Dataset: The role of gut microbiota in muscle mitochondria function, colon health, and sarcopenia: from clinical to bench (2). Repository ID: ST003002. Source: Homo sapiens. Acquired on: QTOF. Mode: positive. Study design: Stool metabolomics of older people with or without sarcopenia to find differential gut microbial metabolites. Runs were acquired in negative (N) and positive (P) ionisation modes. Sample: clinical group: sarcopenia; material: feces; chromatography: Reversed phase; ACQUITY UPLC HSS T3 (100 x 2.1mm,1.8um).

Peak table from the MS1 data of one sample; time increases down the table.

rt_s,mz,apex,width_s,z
146,91.055,5.2e2,7,-
146,99.044,4.7e2,7,-
146,167.070,4.0e2,3,-
146,296.199,4.0e2,2,-
146,297.180,3.9e2,3,-
146,213.043,3.6e2,2,-
146,104.993,3.3e2,6,-
146,326.196,3.0e2,3,-
147,293.185,1.2e3,3,-
147,347.124,7.4e2,4,-
147,279.207,1.3e3,3,-
147,271.080,1.1e3,3,-
147,293.063,9.2e2,2,-
147,253.105,6.0e2,13,-
147,235.143,3.8e2,4,-
147,264.159,3.8e2,5,-
148,226.119,7.3e2,4,-
148,307.165,3.4e2,5,-
148,144.048,9.8e2,3,-
148,321.151,4.6e2,5,-
148,182.079,4.4e2,5,-
148,268.165,3.3e2,2,-
148,304.159,3.2e2,2,-
148,454.191,3.1e2,2,-
148,241.106,2.8e2,12,-
149,459.146,1.2e3,5,-
149,232.097,4.7e2,3,-
149,136.922,3.3e2,17,-
149,192.138,6.5e2,5,-
149,316.223,5.5e2,4,-
149,289.940,2.8e2,4,-
150,296.161,7.9e2,3,-
150,231.206,5.2e2,3,-
150,323.196,8.3e2,3,-
150,103.123,5.5e2,3,-
150,218.118,4.6e2,5,-
150,197.080,4.3e2,18,-
150,285.181,3.9e2,5,-
150,253.153,3.2e2,4,-
150,136.076,2.9e2,2,-
150,171.101,2.8e2,3,-
151,178.133,9.0e2,5,-
151,222.148,5.0e2,4,-
151,260.066,4.2e2,2,-
151,272.168,3.8e2,2,-
151,254.141,3.0e2,4,-
151,237.123,9.6e2,3,-
151,309.180,5.9e2,6,-
151,197.125,4.3e2,2,-
151,302.207,4.3e2,2,-
151,258.217,4.0e2,4,-
151,255.132,3.9e2,4,-
151,304.166,3.7e2,3,-
152,196.094,1.3e3,3,-
152,303.170,8.9e2,4,-
152,279.170,8.7e2,4,-
152,174.112,7.4e2,3,-
152,127.076,6.0e2,8,-
152,360.213,4.8e2,2,-
152,292.154,1.3e3,3,-
152,300.191,5.7e2,6,-
152,238.107,3.7e2,2,-
152,241.155,3.6e2,4,-
152,250.144,3.5e2,2,-
152,143.019,2.7e2,4,-
153,330.202,4.7e2,10,-
153,300.145,3.9e2,8,-
153,224.128,3.6e2,3,-
153,357.212,3.5e2,16,-
153,181.085,3.5e2,12,-
153,273.145,3.5e2,2,-
153,264.159,1.3e3,4,-
153,303.228,1.0e3,3,-
153,188.164,8.5e2,2,-
153,316.155,6.3e2,3,-
153,84.045,4.7e2,3,-
153,232.134,4.3e2,7,-
153,199.095,4.2e2,49,-
153,295.121,4.0e2,2,-
153,455.212,3.9e2,4,-
153,315.166,3.3e2,2,-
153,351.227,3.1e2,2,-
154,313.154,1.1e3,3,-
154,120.081,8.3e2,5,-
154,251.176,7.1e2,3,-
154,190.050,6.4e2,4,-
154,130.050,6.1e2,3,-
154,197.119,4.7e2,4,-
154,156.978,4.1e2,18,-
154,139.075,3.7e2,13,-
154,126.022,3.6e2,7,-
154,104.993,3.4e2,11,-
154,231.134,1.3e3,3,-
154,314.207,1.3e3,4,-
154,214.123,9.2e2,5,-
154,346.233,8.3e2,3,-
154,150.127,7.9e2,10,-
154,322.212,5.8e2,5,-
155,213.112,5.7e2,59,-
155,255.125,3.6e2,4,-
155,366.202,3.0e2,3,-
155,187.146,2.5e2,3,-
155,233.128,4.1e2,8,-
155,227.174,3.8e2,4,-
155,348.018,3.7e2,2,-
155,367.149,3.6e2,2,-
155,257.185,3.2e2,2,-
155,176.106,3.1e2,3,-
156,326.038,1.3e3,3,-
156,331.198,4.3e2,2,-
156,338.206,4.1e2,9,-
156,350.205,3.3e2,4,-
156,308.156,2.3e2,3,-
156,281.150,1.1e3,4,-
156,311.170,9.8e2,3,-
156,314.180,7.1e2,3,-
157,320.185,5.7e2,4,-
157,240.123,4.2e2,6,-
157,286.176,3.9e2,5,-
157,167.070,3.3e2,3,-
157,253.069,4.7e2,2,-
157,112.953,3.9e2,20,-
157,267.168,3.7e2,2,-
157,272.936,3.3e2,20,-
157,244.133,3.0e2,6,-
158,172.097,4.7e2,3,-
158,495.254,4.1e2,4,-
158,307.126,4.1e2,4,-
158,358.199,4.0e2,7,-
158,243.170,3.9e2,2,-
159,225.123,1.4e3,3,-
159,352.223,6.7e2,5,-
159,251.089,5.8e2,45,-
159,272.127,4.4e2,5,-
159,172.988,3.8e2,5,-
160,258.112,6.2e2,6,-
160,287.206,5.0e2,4,-
160,89.060,5.0e2,2,-
160,257.186,1.3e3,7,-
160,255.125,3.6e2,3,-
160,69.994,3.5e2,21,-
161,297.180,1.1e3,3,-
161,313.187,9.2e2,4,-
161,319.150,6.6e2,3,-
161,252.159,5.3e2,2,-
161,450.161,3.1e2,9,-
161,159.993,2.7e2,8,-
161,210.113,1.2e3,6,-
161,307.202,9.2e2,4,-
161,239.090,3.8e2,2,-
161,153.980,3.3e2,5,-
161,136.922,2.6e2,8,-
162,151.075,6.9e2,41,-
162,87.044,3.9e2,26,-
162,339.193,3.7e2,7,-
162,177.948,3.5e2,38,-
162,319.130,3.1e2,3,-
162,188.164,1.2e3,4,-
162,232.132,3.5e2,3,-
162,176.989,2.6e2,6,-
163,159.149,7.3e2,3,-
163,222.171,6.5e2,4,-
163,128.107,6.0e2,3,-
163,179.154,4.7e2,4,-
163,229.154,4.5e2,6,-
163,137.060,4.4e2,12,-
163,207.101,2.4e2,2,-
163,309.181,1.3e3,4,-
163,359.228,1.2e3,4,-
163,328.222,7.3e2,14,-
163,237.159,4.7e2,7,-
163,91.015,4.4e2,5,-
164,215.082,1.1e3,6,-
164,310.180,3.2e2,3,-
164,318.202,3.7e2,3,-
165,230.117,4.5e2,11,-
165,265.154,1.1e3,4,-
165,382.244,1.1e3,4,-
165,264.135,5.3e2,3,-
165,240.122,3.0e2,2,-
166,152.034,8.4e2,3,-
166,288.192,4.5e2,4,-
166,180.102,4.3e2,3,-
166,267.168,5.4e2,8,-
166,188.072,3.3e2,2,-
167,259.165,7.4e2,2,-
167,237.110,4.9e2,38,-
167,195.101,6.2e2,33,-
167,72.081,4.5e2,13,-
167,141.091,4.5e2,40,-
167,301.119,3.6e2,4,-
168,300.145,7.2e2,4,-
168,367.149,5.6e2,3,-
168,423.125,3.9e2,8,-
168,307.201,3.6e2,2,-
168,345.213,8.3e2,5,-
168,367.194,4.4e2,2,-
168,415.254,3.9e2,3,-
168,79.055,3.1e2,8,-
168,354.199,2.4e2,3,-
